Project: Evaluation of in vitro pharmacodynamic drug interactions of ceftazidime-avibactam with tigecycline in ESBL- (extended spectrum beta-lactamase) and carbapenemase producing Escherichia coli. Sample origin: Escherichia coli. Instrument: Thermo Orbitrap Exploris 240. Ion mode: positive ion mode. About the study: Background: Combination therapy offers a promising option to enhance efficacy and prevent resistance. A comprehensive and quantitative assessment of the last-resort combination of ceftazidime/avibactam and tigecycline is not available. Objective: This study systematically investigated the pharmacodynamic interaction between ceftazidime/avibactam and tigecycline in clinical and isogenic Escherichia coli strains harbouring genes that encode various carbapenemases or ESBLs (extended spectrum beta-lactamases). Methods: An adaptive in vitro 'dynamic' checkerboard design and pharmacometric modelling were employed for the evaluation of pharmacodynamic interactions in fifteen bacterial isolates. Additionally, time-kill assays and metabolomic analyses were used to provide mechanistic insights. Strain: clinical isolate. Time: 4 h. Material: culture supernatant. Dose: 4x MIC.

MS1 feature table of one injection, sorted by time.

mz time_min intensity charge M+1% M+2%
74.060 8.96 3.2e6 - - -
251.141 8.96 3.2e6 1 12 -
354.163 8.96 1.5e6 - - -
176.092 8.96 1.4e6 - - -
250.144 8.96 8.4e5 - - -
489.290 8.96 7.6e5 - - -
281.113 8.96 7.0e5 - - -
329.182 8.96 6.5e5 - - -
104.068 8.97 8.4e5 - - -
296.066 8.99 1.1e6 - - -
465.206 8.99 6.8e5 - - -
302.182 8.99 6.4e5 - - -
381.247 9.01 6.7e6 1 15 -
488.286 9.01 3.3e6 - - -
373.280 9.01 2.1e6 - - -
443.224 9.01 1.7e6 - - -
384.174 9.01 1.6e6 - - -
519.229 9.01 1.4e6 - - -
393.249 9.01 1.2e6 - - -
261.090 9.01 1.1e6 - - -
348.176 9.01 9.9e5 - - -
539.282 9.01 9.0e5 - - -
717.521 9.01 8.0e5 - - -
442.229 9.01 7.9e5 - - -
541.211 9.01 6.8e5 - - -
651.356 9.01 6.2e5 - - -
341.122 9.01 5.4e5 - - -
122.100 9.02 4.1e6 - - -
122.086 9.02 3.3e6 - - -
334.139 9.02 1.8e6 - - -
424.207 9.02 1.4e6 1 33 -
228.416 9.02 1.2e6 - - -
84.079 9.02 6.8e5 - - -
305.108 9.02 5.5e5 - - -
122.289 9.02 5.2e5 - - -
521.281 9.04 4.7e6 - - -
489.255 9.04 3.7e6 1 17 -
337.148 9.04 1.9e6 - - -
339.166 9.04 1.5e6 - - -
511.237 9.04 1.4e6 - - -
543.263 9.04 9.8e5 - - -
360.262 9.04 9.7e5 - - -
291.097 9.04 9.1e5 - - -
262.141 9.04 5.9e5 - - -
164.029 9.04 5.8e5 - - -
105.074 9.05 5.3e6 1 11 -
575.303 9.05 1.2e6 1 38 -
228.419 9.05 1.1e6 - - -
104.072 9.05 8.5e5 - - -
226.155 9.05 7.3e5 - - -
69.033 9.05 6.1e5 - - -
216.142 9.05 5.8e5 - - -
336.191 9.07 1.7e6 - - -
87.044 9.07 1.2e6 - - -
104.073 9.07 9.5e5 - - -
421.255 9.07 9.3e5 - - -
230.158 9.07 8.5e5 - - -
105.067 9.07 8.1e5 - - -
235.119 9.07 7.8e5 - - -
254.121 9.07 7.0e5 - - -
386.192 9.07 6.8e5 - - -
315.166 9.08 6.5e6 1 19 -
122.100 9.08 4.2e6 - - -
122.063 9.08 3.1e6 - - -
244.129 9.08 1.4e6 - - -
122.088 9.08 1.3e6 - - -
104.068 9.08 1.2e6 - - -
84.081 9.08 6.1e5 - - -
362.192 9.10 4.8e6 1 17 -
308.124 9.10 1.8e6 1 16 -
505.232 9.10 1.1e6 - - -
531.276 9.10 1.0e6 - - -
124.088 9.10 8.3e5 - - -
596.303 9.10 6.8e5 - - -
148.077 9.10 6.4e5 - - -
103.123 9.10 6.0e5 - - -
556.271 9.10 5.8e5 - - -
712.361 9.10 5.6e5 - - -
124.079 9.11 1.1e6 - - -
84.044 9.11 9.3e5 - - -
218.115 9.11 7.1e5 - - -
70.064 9.11 5.9e5 - - -
272.172 9.11 5.3e5 - - -
473.235 9.13 1.3e6 1 25 -
176.103 9.13 6.2e5 - - -
260.160 9.13 6.2e5 - - -
301.150 9.14 2.2e6 1 14 -
283.140 9.14 1.4e6 - - -
359.192 9.14 1.1e6 - - -
184.072 9.14 5.8e5 - - -
72.081 9.16 3.7e6 - - -
424.207 9.16 2.0e6 1 23 -
217.129 9.16 1.9e6 1 12 -
414.198 9.16 1.3e6 1 26 -
134.081 9.18 1.8e6 - - -
98.060 9.18 6.5e5 - - -
283.126 9.19 4.0e6 - - -
86.060 9.19 1.2e6 - - -
543.264 9.19 6.9e5 - - -
521.281 9.21 3.0e6 1 27 -
148.060 9.21 9.9e5 - - -
306.166 9.21 7.5e5 - - -
622.328 9.21 7.3e5 - - -
287.103 9.21 7.2e5 - - -
367.159 9.21 5.4e5 - - -
345.177 9.22 1.9e6 1 20 -
368.229 9.22 1.9e6 - - -
428.214 9.22 6.7e5 - - -
159.076 9.22 5.5e5 - - -
475.239 9.24 2.8e6 1 21 6
322.143 9.24 2.6e6 1 12 -
357.177 9.25 4.1e6 1 15 -
283.129 9.25 3.8e6 1 15 -
589.366 9.25 2.5e6 1 27 8
349.151 9.25 5.2e5 - - -
318.166 9.27 1.3e6 - - -
334.139 9.27 1.2e6 1 22 -
345.188 9.27 9.1e5 - - -
271.151 9.27 8.2e5 - - -
104.053 9.27 5.7e5 - - -
123.084 9.28 6.9e6 - - -
239.102 9.28 1.8e6 1 14 -
287.117 9.28 5.9e5 - - -
118.086 9.30 5.8e6 - - -
502.334 9.30 4.6e6 1 20 3
403.176 9.30 2.5e6 1 17 5
455.224 9.30 6.6e5 - - -
398.240 9.31 8.5e5 1 31 -
146.081 9.31 7.5e5 - - -
90.055 9.33 6.4e6 - - -
386.192 9.33 7.0e5 - - -
388.151 9.35 2.0e6 1 17 6
332.181 9.35 1.7e6 1 15 -
388.275 9.36 2.2e6 1 10 -
444.318 9.36 1.5e6 1 22 -
383.203 9.36 9.0e5 1 17 -
724.373 9.36 8.5e5 1 30 -
581.296 9.36 7.1e5 1 33 -
182.092 9.38 4.5e6 - - -
247.129 9.38 3.5e6 1 10 -
487.251 9.38 9.5e5 1 21 -
482.235 9.38 6.5e5 - - -
199.108 9.39 1.8e6 1 9 -
249.098 9.41 1.4e6 1 15 -
685.350 9.41 6.0e5 - - -
408.185 9.41 5.8e5 - - -
421.175 9.41 5.7e5 - - -
265.129 9.42 1.7e6 1 13 -
386.203 9.42 1.2e6 1 23 -
289.090 9.42 1.1e6 - - -
188.035 9.42 7.6e5 - - -
75.026 9.42 5.5e5 - - -
287.148 9.44 1.0e6 - - -
173.094 9.44 8.8e5 - - -
149.027 9.44 8.0e5 - - -
74.024 9.44 5.7e5 - - -
303.145 9.45 6.6e5 - - -
393.249 9.47 2.8e6 1 27 -
467.261 9.47 9.1e5 1 25 -
487.203 9.47 8.5e5 - - -
456.318 9.47 7.8e5 1 28 -
198.124 9.47 5.8e5 - - -
70.065 9.49 7.1e6 - - -
279.145 9.49 4.5e6 1 14 -
174.095 9.49 3.4e6 1 5 -
304.150 9.49 1.4e6 1 11 -
325.150 9.49 6.5e5 - - -
476.282 9.49 5.9e5 1 22 -
811.393 9.49 5.6e5 1 40 -
345.177 9.50 2.3e6 1 15 -
487.240 9.50 7.4e5 - - -
72.081 9.52 4.7e6 - - -
269.111 9.52 5.7e5 - - -
247.129 9.53 6.4e6 1 11 -
440.225 9.53 1.5e6 1 15 22
183.113 9.53 1.3e6 1 10 -
222.076 9.53 8.4e5 - - -
261.090 9.55 4.2e6 1 11 7
373.256 9.56 2.0e6 1 22 -
475.239 9.56 1.9e6 1 21 -
431.213 9.56 1.4e6 1 21 -
506.297 9.56 9.1e5 1 31 -
315.177 9.56 7.9e5 - - -
365.105 9.56 6.4e5 - - -
244.129 9.58 3.8e6 1 10 -
449.214 9.58 2.8e6 1 22 -
558.288 9.58 2.4e6 1 28 6
302.182 9.58 1.9e6 1 13 -
554.303 9.58 1.0e6 1 11 -
642.308 9.58 8.3e5 1 33 -
487.203 9.58 7.4e5 - - -
276.155 9.58 5.6e5 - - -
166.086 9.59 6.6e6 - - -
465.201 9.59 3.4e6 1 20 4
189.123 9.59 1.8e6 - - -
180.087 9.59 1.7e6 - - -
362.192 9.59 1.2e6 1 19 -
133.032 9.59 1.1e6 - - -
459.245 9.59 7.8e5 1 22 -
495.256 9.59 7.7e5 1 28 -
72.081 9.61 4.5e6 - - -
303.130 9.61 7.2e5 1 18 -
543.277 9.61 6.6e5 - - -
104.053 9.61 6.0e5 - - -
232.174 9.64 6.2e5 - - -
354.079 9.64 5.5e5 - - -
293.113 9.64 5.4e5 - - -
387.187 9.64 5.3e5 - - -
301.083 9.65 1.2e6 - - -
265.085 9.65 9.6e5 - - -
118.086 9.67 5.8e6 - - -
736.361 9.67 2.6e6 1 38 -
120.081 9.67 2.2e6 - - -
239.103 9.67 2.1e6 1 11 -
488.235 9.67 1.1e6 1 20 -
104.053 9.67 6.3e5 - - -
148.060 9.67 6.0e5 - - -
74.060 9.69 2.1e6 - - -
416.214 9.70 9.8e5 1 22 -
656.324 9.70 8.0e5 1 30 -
416.287 9.70 6.2e5 - - -
318.166 9.72 2.6e6 1 14 -
355.197 9.72 2.2e6 1 22 -
244.165 9.72 1.9e6 - - -
289.150 9.72 7.1e5 - - -
272.172 9.72 5.8e5 - - -
205.118 9.72 5.6e5 - - -
259.142 9.73 1.2e6 1 11 -
241.118 9.73 1.2e6 - - -
501.314 9.73 8.1e5 - - -
575.302 9.73 7.3e5 1 26 -
227.139 9.73 6.9e5 - - -
613.249 9.73 5.4e5 - - -
267.655 9.73 5.2e5 - - -
120.065 9.75 6.3e6 - - -
340.187 9.75 1.0e6 - - -
328.198 9.76 2.4e6 1 17 -
203.114 9.76 1.6e6 - - -
267.109 9.76 1.3e6 1 12 19
430.193 9.76 8.3e5 1 17 -
560.303 9.76 7.6e5 - - -
342.166 9.76 7.5e5 - - -
301.150 9.76 7.3e5 - - -
457.240 9.76 6.1e5 - - -
605.313 9.76 6.0e5 - - -
576.287 9.76 5.3e5 - - -
331.172 9.78 1.7e6 1 10 -
206.102 9.78 1.0e6 - - -
357.188 9.79 2.4e6 1 15 -
553.801 9.79 1.7e6 1 22 -
427.182 9.79 8.9e5 - - -
311.135 9.79 8.6e5 - - -
630.308 9.79 6.8e5 - - -
193.630 9.79 5.3e5 - - -
104.070 9.81 6.1e6 - - -
287.171 9.81 4.1e6 1 14 -
288.203 9.81 3.9e6 1 15 -
511.251 9.81 3.3e6 1 27 5
388.268 9.81 1.4e6 - - -
536.318 9.81 1.1e6 1 37 -
243.145 9.81 8.9e5 - - -
192.087 9.81 8.0e5 - - -
617.361 9.81 7.8e5 1 37 -
604.282 9.81 5.2e5 1 40 -
303.166 9.82 1.4e6 1 15 -
274.140 9.82 7.8e5 1 22 -
166.086 9.84 6.6e6 - - -
246.145 9.84 2.4e6 - - -
203.102 9.84 2.0e6 1 8 -
304.150 9.84 1.2e6 - - -
129.066 9.84 6.0e5 - - -
598.319 9.85 8.9e5 1 40 -
186.124 9.87 2.6e6 2 31 -
465.201 9.87 2.1e6 1 22 -
616.293 9.87 1.5e6 1 27 -
626.313 9.87 1.2e6 1 35 -
486.255 9.87 6.8e5 - - -
120.065 9.89 4.9e6 - - -
265.085 9.89 4.0e6 1 8 5
473.188 9.89 7.5e5 1 22 -
286.139 9.89 7.3e5 - - -
410.192 9.89 6.9e5 1 21 -
298.187 9.90 2.1e6 - - -
275.124 9.90 9.2e5 - - -
261.144 9.90 9.0e5 - - -
269.150 9.90 6.2e5 - - -
376.171 9.92 2.8e6 1 16 -
287.148 9.92 1.6e6 1 7 -
274.176 9.92 1.4e6 1 16 -
175.108 9.92 1.0e6 - - -
370.158 9.92 9.9e5 - - -
287.135 9.92 7.4e5 - - -
150.058 9.93 4.0e6 - - -
90.055 9.93 3.8e6 - - -
233.113 9.93 3.5e6 - - -
274.187 9.93 8.0e5 - - -
390.187 9.95 2.5e6 1 16 -
468.209 9.95 1.7e6 1 19 -
437.250 9.95 1.1e6 1 26 -
186.124 9.96 3.9e6 2 19 -
161.092 9.96 3.2e6 1 9 -
408.176 9.96 2.0e6 1 20 -
483.256 9.96 1.5e6 1 29 -
247.119 9.96 6.4e5 - - -
423.260 9.98 4.9e6 1 25 3
269.151 9.98 1.0e6 - - -
488.308 9.98 7.3e5 1 16 -
148.060 10.01 1.9e6 1 7 -
269.168 10.01 1.1e6 - - -
170.092 10.02 1.4e6 1 10 -
269.111 10.04 2.6e6 1 14 -
284.171 10.04 1.4e6 1 13 12
150.058 10.05 4.1e6 - - -
493.250 10.05 3.6e6 1 25 7
148.060 10.05 2.6e6 1 5 -
446.297 10.05 2.1e6 1 20 -
248.126 10.05 1.3e6 - - -
580.282 10.05 1.0e6 1 25 87
72.079 10.05 9.3e5 - - -
258.156 10.05 7.8e5 - - -
229.118 10.05 7.7e5 - - -
515.232 10.05 5.7e5 1 33 -
72.081 10.07 5.1e6 - - -
537.219 10.07 9.1e5 1 31 -
356.143 10.07 5.4e5 - - -
334.161 10.09 3.4e6 1 18 -
475.239 10.09 2.4e6 1 20 -
313.079 10.09 6.4e5 - - -
120.065 10.10 4.3e6 - - -
269.113 10.10 2.3e6 1 13 -
190.119 10.10 2.1e6 1 10 -
624.298 10.10 5.9e5 1 33 -
244.166 10.10 5.7e5 - - -
291.097 10.12 5.0e6 1 16 -
414.209 10.12 8.9e5 1 17 -
133.061 10.13 6.8e5 - - -
90.055 10.15 3.6e6 - - -
751.372 10.15 1.3e6 1 32 -
388.135 10.15 7.4e5 - - -
458.297 10.15 6.2e5 1 29 -
304.150 10.15 5.7e5 - - -
398.169 10.15 5.2e5 - - -
74.060 10.16 1.6e6 - - -
179.128 10.16 1.5e6 2 30 -
150.058 10.18 3.7e6 - - -
587.260 10.18 1.7e6 1 23 -
106.050 10.18 1.4e6 - - -
358.246 10.18 6.0e5 - - -
191.103 10.19 2.0e6 1 11 -
410.156 10.19 5.7e5 - - -
110.057 10.19 5.3e5 - - -
345.249 10.21 1.8e6 1 18 -
270.181 10.23 3.4e6 1 14 -
568.272 10.23 3.4e6 1 26 7
457.240 10.23 1.7e6 1 21 -
269.151 10.23 1.4e6 - - -
216.087 10.23 6.0e5 - - -
525.339 10.24 2.3e6 - - -
291.142 10.24 1.8e6 1 12 -
346.054 10.24 9.9e5 - - -
561.798 10.24 8.8e5 2 66 -
390.187 10.26 2.1e6 1 24 -
269.173 10.26 7.0e5 - - -
484.203 10.26 6.1e5 1 27 -
608.267 10.26 5.6e5 1 26 -
166.086 10.27 6.2e6 - - -
272.135 10.29 3.5e6 1 14 -
251.150 10.29 3.2e6 1 13 -
156.077 10.30 2.6e6 1 7 -
555.229 10.30 1.1e6 - - -
412.184 10.30 7.7e5 - - -
568.260 10.30 7.2e5 1 31 -
329.182 10.30 6.8e5 - - -
526.343 10.30 5.8e5 - - -
110.071 10.30 5.7e5 - - -
270.158 10.32 2.7e6 - - -
246.110 10.32 1.6e6 - - -
516.313 10.32 1.3e6 1 27 -
403.219 10.32 6.2e5 - - -
331.161 10.32 5.5e5 - - -
70.064 10.33 1.3e6 - - -
755.355 10.33 9.2e5 1 39 -
167.089 10.33 7.9e5 - - -
228.417 10.33 5.3e5 - - -
72.081 10.35 4.3e6 1 6 -
502.250 10.35 3.1e6 1 22 -
489.219 10.35 1.9e6 1 21 -
578.266 10.35 1.9e6 1 24 -
120.081 10.35 1.9e6 - - -
267.095 10.35 1.5e6 1 14 -
515.282 10.35 1.4e6 1 31 -
591.298 10.35 1.2e6 1 23 -
187.108 10.35 6.7e5 - - -
343.172 10.35 5.7e5 - - -
148.060 10.35 5.5e5 - - -
460.313 10.38 6.0e6 1 28 4
536.307 10.38 8.1e5 1 30 -
356.143 10.38 7.2e5 - - -
420.185 10.38 5.8e5 - - -
112.087 10.38 5.2e5 - - -
